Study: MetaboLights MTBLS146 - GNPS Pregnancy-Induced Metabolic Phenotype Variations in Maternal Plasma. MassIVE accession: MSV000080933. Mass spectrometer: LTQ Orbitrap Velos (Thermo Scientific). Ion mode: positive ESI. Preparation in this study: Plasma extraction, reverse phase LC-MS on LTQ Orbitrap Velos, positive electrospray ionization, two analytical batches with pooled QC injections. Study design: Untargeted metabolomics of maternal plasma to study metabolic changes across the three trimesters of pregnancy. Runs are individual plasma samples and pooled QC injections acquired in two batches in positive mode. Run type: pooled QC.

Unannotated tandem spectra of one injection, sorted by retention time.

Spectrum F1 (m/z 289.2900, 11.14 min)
271.364:323;270.368:1000;244.359:73;107.122:97;106.140:846
102.146:99;88.140:288

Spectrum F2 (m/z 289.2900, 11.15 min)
107.125:84;106.134:1000;88.115:366

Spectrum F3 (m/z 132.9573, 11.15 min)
105.114:1000;101.084:516;91.052:65;89.016:657;87.011:66

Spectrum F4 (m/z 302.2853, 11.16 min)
285.264:600;246.273:176;228.216:76;202.128:342;201.162:1000
183.132:195;173.119:123;155.150:46;132.102:436;131.108:67
104.080:152

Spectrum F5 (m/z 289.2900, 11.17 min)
245.290:83;226.278:63;107.101:255;102.130:423;89.112:82
88.119:1000

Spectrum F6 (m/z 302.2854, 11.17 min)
285.251:564;246.292:156;228.255:87;202.154:371;201.204:1000
183.173:214;173.143:126;132.153:420;131.129:53;104.133:137

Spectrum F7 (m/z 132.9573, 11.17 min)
105.098:1000;101.017:482;88.942:668;88.049:53;87.090:70

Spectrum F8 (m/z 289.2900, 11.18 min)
107.097:93;106.121:1000

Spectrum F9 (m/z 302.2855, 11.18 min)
285.267:396;246.274:189;228.229:100;220.219:41;219.164:40
202.148:421;201.204:1000;183.157:214;173.181:137;158.159:46
155.151:48;141.151:43;132.143:490;131.141:97;104.123:158
103.105:48

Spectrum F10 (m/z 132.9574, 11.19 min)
105.115:1000;101.036:526;88.976:772;87.035:87

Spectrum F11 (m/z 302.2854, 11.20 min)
285.264:280;246.287:171;228.249:91;220.184:46;202.157:433
201.151:1000;183.161:223;176.143:79;173.146:141;158.159:90
155.122:52;150.111:58;141.125:48;132.099:680;131.116:150
104.096:241;103.095:91

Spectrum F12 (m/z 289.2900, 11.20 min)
271.328:587;106.118:1000;102.125:203;89.092:41;88.104:384

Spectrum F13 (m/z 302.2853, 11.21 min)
285.266:247;246.273:168;228.244:92;220.275:48;202.141:429
201.164:1000;183.140:231;176.173:90;173.137:135;158.143:124
155.114:47;150.192:72;141.106:45;132.125:805;131.103:185
104.107:275;103.078:109

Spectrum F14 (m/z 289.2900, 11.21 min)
257.090:51;233.189:45;202.256:62;189.189:52;118.141:57
107.132:1000;89.126:359

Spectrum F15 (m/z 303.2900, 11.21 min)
246.261:133;228.256:81;220.205:40;203.164:53;202.161:508
201.173:821;184.162:61;183.177:186;176.160:112;173.174:111
159.159:52;158.186:156;150.114:80;133.121:104;132.145:1000
131.167:265;90.108:41

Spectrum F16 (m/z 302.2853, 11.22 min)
285.257:213;246.291:164;228.241:93;220.184:40;202.136:433
201.150:1000;183.134:224;176.143:103;173.181:133;158.147:135
155.121:50;150.180:74;132.110:883;131.124:223;104.087:285
103.088:106

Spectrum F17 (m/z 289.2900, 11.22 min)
273.139:59;269.249:48;256.965:70;245.303:333;243.244:70
215.213:66;201.233:90;189.188:112;107.146:1000;89.119:348

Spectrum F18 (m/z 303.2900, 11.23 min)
246.259:122;228.224:63;203.155:62;202.141:509;201.144:757
184.213:53;183.174:165;176.152:120;173.146:104;159.125:45
158.145:162;150.096:79;133.092:108;132.113:1000;131.154:264
104.119:370;103.132:147

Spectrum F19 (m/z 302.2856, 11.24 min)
285.254:234;246.260:178;228.215:93;220.264:48;202.146:481
201.160:1000;183.117:213;176.125:93;173.106:124;158.169:137
155.142:42;150.082:59;132.079:849;131.090:209;104.089:313
103.038:122

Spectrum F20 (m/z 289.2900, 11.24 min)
244.309:1000;202.212:78;107.137:350

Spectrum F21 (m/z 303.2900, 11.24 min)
246.263:129;228.229:73;203.135:53;202.163:467;201.174:834
184.183:52;183.153:192;176.183:118;173.175:108;159.152:52
158.162:165;150.129:72;133.108:99;132.140:1000;131.172:266
104.125:369;90.116:41

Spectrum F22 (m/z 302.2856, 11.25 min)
285.275:184;228.255:86;220.217:47;202.161:445;201.158:1000
183.154:223;176.181:82;173.166:127;158.170:138;155.137:52
150.099:67;132.116:852;131.143:212;104.116:294;103.114:114

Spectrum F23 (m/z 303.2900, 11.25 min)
246.243:127;228.257:81;220.174:40;203.141:43;202.148:452
201.161:796;184.145:48;183.174:169;176.143:112;173.153:100
159.155:46;158.153:150;155.144:46;150.117:79;133.104:90
132.135:1000;131.157:254;104.127:349

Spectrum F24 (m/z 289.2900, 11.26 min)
275.820:133;275.142:100;258.742:200;257.240:509;253.279:124
233.221:318;229.253:134;219.259:139;210.999:94;202.223:1000
184.174:92;177.185:192;157.148:101;132.130:174;90.124:448

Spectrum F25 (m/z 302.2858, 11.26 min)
285.222:181;246.270:160;228.228:70;220.179:44;202.151:407
201.118:1000;183.125:229;176.120:102;173.129:133;158.159:116
155.112:51;150.098:71;132.091:842;131.128:219;104.082:282
103.090:110

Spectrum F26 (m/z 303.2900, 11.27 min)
284.354:40;246.250:136;228.230:77;220.180:42;203.105:53
202.155:480;201.175:803;184.185:52;183.154:185;176.159:113
173.167:111;159.167:51;158.158:140;155.156:45;150.135:77
133.106:83;132.113:1000;131.160:258;104.144:359

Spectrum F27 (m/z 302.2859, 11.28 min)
285.151:188;246.235:193;228.223:93;202.120:461;201.119:1000
183.124:219;176.148:110;173.105:141;158.146:143;155.116:60
150.087:85;141.090:45;132.089:902;131.108:233;104.051:306
103.102:129;90.073:42

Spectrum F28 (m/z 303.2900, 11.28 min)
246.287:117;228.242:61;203.159:63;202.169:452;201.178:725
184.164:53;183.163:148;176.183:110;173.160:100;159.164:52
158.166:146;150.166:77;133.137:105;132.132:1000;131.176:266
104.135:339

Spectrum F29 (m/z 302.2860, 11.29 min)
285.268:138;246.256:184;228.270:103;220.224:54;219.162:44
202.146:456;201.174:1000;183.184:242;176.178:98;173.169:142
158.192:147;155.106:46;150.124:78;141.133:40;132.110:958
131.150:226;104.107:312;103.133:116

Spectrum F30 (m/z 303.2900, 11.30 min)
246.302:123;228.283:74;203.172:47;202.165:423;201.159:721
184.178:45;183.184:170;176.166:121;173.166:100;159.164:44
158.185:167;155.187:44;150.140:78;133.111:90;132.138:1000

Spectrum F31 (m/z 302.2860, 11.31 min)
285.264:93;246.281:187;228.254:79;220.213:55;202.165:441
201.174:1000;183.168:231;176.147:103;173.138:115;158.149:141
150.095:95;132.117:950;131.148:236;104.123:311;103.117:127

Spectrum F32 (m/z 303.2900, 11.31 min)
246.272:115;228.234:66;203.152:51;202.155:388;201.162:622
183.177:139;176.180:122;173.169:97;159.134:42;158.184:165
150.149:82;133.116:99;132.149:1000;104.143:358

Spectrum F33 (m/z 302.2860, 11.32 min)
285.259:71;246.286:161;228.269:91;220.189:47;202.145:415
201.192:958;183.152:206;176.170:115;173.143:109;158.147:175
150.095:90;132.098:1000;131.147:258;104.122:368;103.106:129

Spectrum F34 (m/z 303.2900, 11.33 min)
246.292:108;228.270:55;202.155:346;201.195:588;183.184:130
176.182:120;173.176:84;159.147:42;158.188:160;150.139:80
133.127:86;132.144:1000

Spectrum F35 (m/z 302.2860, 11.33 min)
246.290:156;228.276:93;202.156:356;201.163:803;183.139:171
176.184:128;173.107:103;158.165:170;155.198:43;150.094:82
132.108:1000;131.118:259;104.097:334;103.101:134

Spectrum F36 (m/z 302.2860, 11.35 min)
284.323:46;246.284:128;228.278:78;202.164:340;201.154:736
183.169:170;176.153:111;173.153:103;158.184:172;150.116:76
132.119:1000;131.145:285;104.098:337;103.090:140

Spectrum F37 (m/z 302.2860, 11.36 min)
284.302:76;246.249:121;228.233:77;202.119:366;201.131:746
183.165:164;176.161:123;173.080:96;158.137:166;155.112:48
150.100:97;132.102:1000;131.091:272;104.074:329;103.098:141

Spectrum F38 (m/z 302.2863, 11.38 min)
285.244:59;284.333:115;258.205:54;246.267:157;240.272:71
220.199:53;214.193:69;202.168:425;201.143:795;183.194:183
176.197:109;173.126:104;158.135:142;155.123:50;150.117:75
132.111:1000;131.126:229;104.095:344;103.094:138

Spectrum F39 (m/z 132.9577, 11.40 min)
105.065:343;100.980:831;88.983:1000;88.073:53;87.051:73

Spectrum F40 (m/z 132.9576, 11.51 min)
105.082:332;101.040:1000;91.109:41;88.993:1000;88.064:58
87.022:65

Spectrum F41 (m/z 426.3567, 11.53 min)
408.410:51;367.344:1000;325.332:116;311.324:310;297.296:313
283.224:383;269.211:337;255.226:255;247.302:358;241.199:162
227.186:132;213.255:51;209.184:61;195.162:77;191.194:59
181.146:87;167.161:73;163.163:96;157.068:138;153.127:59
149.133:91;144.107:50;139.132:51;135.168:82

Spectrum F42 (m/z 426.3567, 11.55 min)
408.397:49;367.361:1000;325.321:81;311.329:285;297.340:348
283.306:410;269.250:339;255.233:276;247.307:323;241.206:190
227.202:106;213.154:55;195.203:85;191.193:66;181.156:79
177.189:87;167.168:78;163.187:78;157.088:134;153.167:62
149.158:89;144.180:55;135.168:78

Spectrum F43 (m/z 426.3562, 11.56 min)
408.410:61;367.400:1000;325.336:109;311.374:254;297.342:332
283.291:325;269.272:296;255.265:269;241.219:159;227.196:114
213.166:47;209.223:67;195.196:76;191.200:63;181.208:70
177.222:88;163.182:82;157.087:136;153.160:40;149.191:82
144.163:44;139.144:47;135.143:69

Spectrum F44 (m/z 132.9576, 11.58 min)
105.102:287;101.064:1000;91.129:52;88.999:875

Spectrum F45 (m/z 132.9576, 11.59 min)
105.123:301;101.047:1000;90.002:44;88.984:935;87.094:98
86.121:49

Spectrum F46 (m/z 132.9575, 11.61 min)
105.078:227;101.033:1000;88.988:829;87.096:91

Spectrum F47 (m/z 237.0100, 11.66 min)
223.057:92;221.084:66;219.188:87;209.072:328;208.061:134
207.050:1000;204.975:584;195.174:80;192.994:472;181.201:46
179.179:87;177.154:54

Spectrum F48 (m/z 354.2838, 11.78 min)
337.315:212;175.068:849;103.062:1000

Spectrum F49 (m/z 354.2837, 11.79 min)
337.183:273;175.129:863;103.127:1000

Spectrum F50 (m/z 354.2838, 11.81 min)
337.373:195;336.704:48;175.074:853;103.083:1000

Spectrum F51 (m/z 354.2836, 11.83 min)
337.215:257;175.109:860;103.082:1000
